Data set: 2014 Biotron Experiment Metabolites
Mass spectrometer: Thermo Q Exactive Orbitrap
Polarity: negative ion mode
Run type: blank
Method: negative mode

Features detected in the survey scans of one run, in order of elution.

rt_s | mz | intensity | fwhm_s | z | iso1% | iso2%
834 | 478.026 | 3.3e4 | 8 | - | - | -
834 | 176.843 | 1.6e4 | 3 | - | - | -
834 | 198.936 | 1.6e4 | 7 | - | - | -
834 | 429.154 | 6.4e4 | 5 | 1 | 19 | -
834 | 144.977 | 4.5e4 | 5 | - | - | -
834 | 497.141 | 2.5e4 | 6 | - | - | -
834 | 91.027 | 1.9e4 | 1 | - | - | -
835 | 367.216 | 2.9e4 | 5 | - | - | -
835 | 96.960 | 1.2e5 | 1 | - | - | -
835 | 113.018 | 4.3e4 | 7 | - | - | -
835 | 295.184 | 3.2e4 | 6 | - | - | -
836 | 140.986 | 1.5e5 | 2 | - | - | -
836 | 144.977 | 4.5e4 | 1 | - | - | -
836 | 485.179 | 4.5e4 | 21 | 1 | 29 | -
836 | 112.960 | 2.2e4 | 6 | - | - | -
836 | 367.285 | 1.8e4 | 10 | - | - | -
836 | 383.280 | 1.5e4 | 6 | - | - | -
836 | 112.973 | 6.1e4 | 8 | - | - | -
837 | 98.955 | 7.6e4 | 10 | - | - | -
837 | 267.196 | 4.5e4 | 5 | - | - | -
837 | 144.977 | 4.7e4 | 9 | - | - | -
838 | 96.960 | 1.2e5 | 3 | - | - | -
838 | 132.992 | 1.6e4 | 5 | - | - | -
838 | 135.020 | 1.5e4 | 5 | - | - | -
838 | 113.017 | 4.6e4 | 9 | - | - | -
838 | 377.194 | 2.3e4 | 6 | - | - | -
838 | 341.269 | 1.6e4 | 1 | - | - | -
839 | 309.207 | 1.3e5 | 6 | 1 | 20 | -
839 | 140.986 | 1.6e5 | 4 | - | - | -
839 | 129.056 | 1.8e4 | 10 | - | - | -
840 | 411.242 | 1.8e4 | 4 | - | - | -
840 | 78.958 | 1.6e4 | 9 | - | - | -
840 | 96.960 | 9.6e4 | 2 | - | - | -
841 | 142.982 | 1.1e5 | 49 | - | - | -
841 | 243.196 | 1.0e5 | 5 | 1 | 20 | -
841 | 379.209 | 6.0e4 | 7 | - | - | -
841 | 299.222 | 2.3e4 | 6 | - | - | -
842 | 165.041 | 5.6e4 | 5 | - | - | -
842 | 411.986 | 5.9e4 | 11 | - | - | -
842 | 139.004 | 2.2e4 | 7 | - | - | -
842 | 380.213 | 1.8e4 | 4 | - | - | -
842 | 349.067 | 1.8e4 | 7 | - | - | -
842 | 447.197 | 1.7e4 | 5 | - | - | -
842 | 112.953 | 4.7e4 | 4 | - | - | -
842 | 298.246 | 4.1e4 | 13 | - | - | -
843 | 233.154 | 1.6e5 | 5 | 1 | 14 | -
843 | 112.955 | 4.1e4 | 6 | - | - | -
843 | 375.066 | 2.3e4 | 9 | - | - | -
843 | 767.264 | 2.0e4 | 8 | - | - | -
843 | 90.985 | 1.6e4 | 14 | - | - | -
843 | 615.122 | 1.5e4 | 5 | - | - | -
844 | 98.955 | 8.1e4 | 3 | - | - | -
844 | 112.973 | 6.3e4 | 4 | - | - | -
844 | 90.994 | 4.0e4 | 9 | - | - | -
844 | 641.122 | 4.0e4 | 6 | 1 | 37 | -
844 | 129.936 | 2.8e4 | 83 | - | - | -
844 | 377.061 | 2.6e4 | 7 | - | - | -
844 | 113.011 | 2.4e4 | 6 | - | - | -
844 | 412.988 | 1.7e4 | 5 | - | - | -
844 | 373.070 | 4.8e4 | 9 | 1 | 24 | -
844 | 271.227 | 3.4e4 | 5 | - | - | -
844 | 112.960 | 2.2e4 | 1 | - | - | -
844 | 656.885 | 1.5e4 | 14 | - | - | -
844 | 157.050 | 1.5e4 | 9 | - | - | -
845 | 225.149 | 6.5e4 | 5 | 1 | 15 | -
845 | 113.018 | 4.3e4 | 4 | - | - | -
845 | 259.128 | 3.1e4 | 5 | - | - | -
845 | 258.134 | 1.7e4 | 4 | - | - | -
845 | 110.011 | 1.9e4 | 8 | - | - | -
845 | 443.316 | 1.5e4 | 4 | - | - | -
845 | 267.160 | 1.5e5 | 4 | 1 | 17 | -
845 | 304.077 | 1.6e4 | 5 | - | - | -
846 | 257.131 | 9.7e4 | 5 | - | - | -
846 | 93.007 | 9.3e4 | 11 | - | - | -
846 | 113.011 | 2.4e4 | 3 | - | - | -
846 | 501.174 | 1.8e4 | 16 | - | - | -
846 | 247.130 | 1.7e4 | 5 | - | - | -
846 | 91.021 | 1.6e4 | 19 | - | - | -
846 | 859.686 | 1.5e4 | 8 | - | - | -
847 | 142.982 | 1.2e5 | 12 | - | - | -
847 | 241.181 | 3.5e4 | 4 | - | - | -
847 | 349.206 | 3.0e4 | 6 | - | - | -
847 | 207.103 | 1.6e4 | 6 | - | - | -
847 | 140.986 | 1.7e5 | 13 | - | - | -
847 | 112.960 | 2.4e4 | 8 | - | - | -
848 | 393.171 | 3.5e4 | 9 | - | - | -
848 | 90.980 | 2.7e4 | 6 | - | - | -
849 | 291.160 | 3.9e4 | 8 | - | - | -
849 | 292.987 | 2.0e4 | 2 | - | - | -
849 | 335.184 | 2.3e4 | 4 | - | - | -
849 | 412.307 | 2.2e4 | 4 | - | - | -
850 | 297.244 | 1.5e5 | 15 | - | - | -
850 | 433.218 | 1.5e4 | 5 | - | - | -
850 | 267.196 | 1.4e5 | 5 | 1 | 20 | -
850 | 365.230 | 2.9e4 | 7 | - | - | -
851 | 283.228 | 2.0e4 | 6 | - | - | -
851 | 112.961 | 2.5e4 | 8 | - | - | -
852 | 160.935 | 2.7e4 | 45 | - | - | -
852 | 229.123 | 2.1e4 | 5 | - | - | -
852 | 831.659 | 1.7e4 | 22 | - | - | -
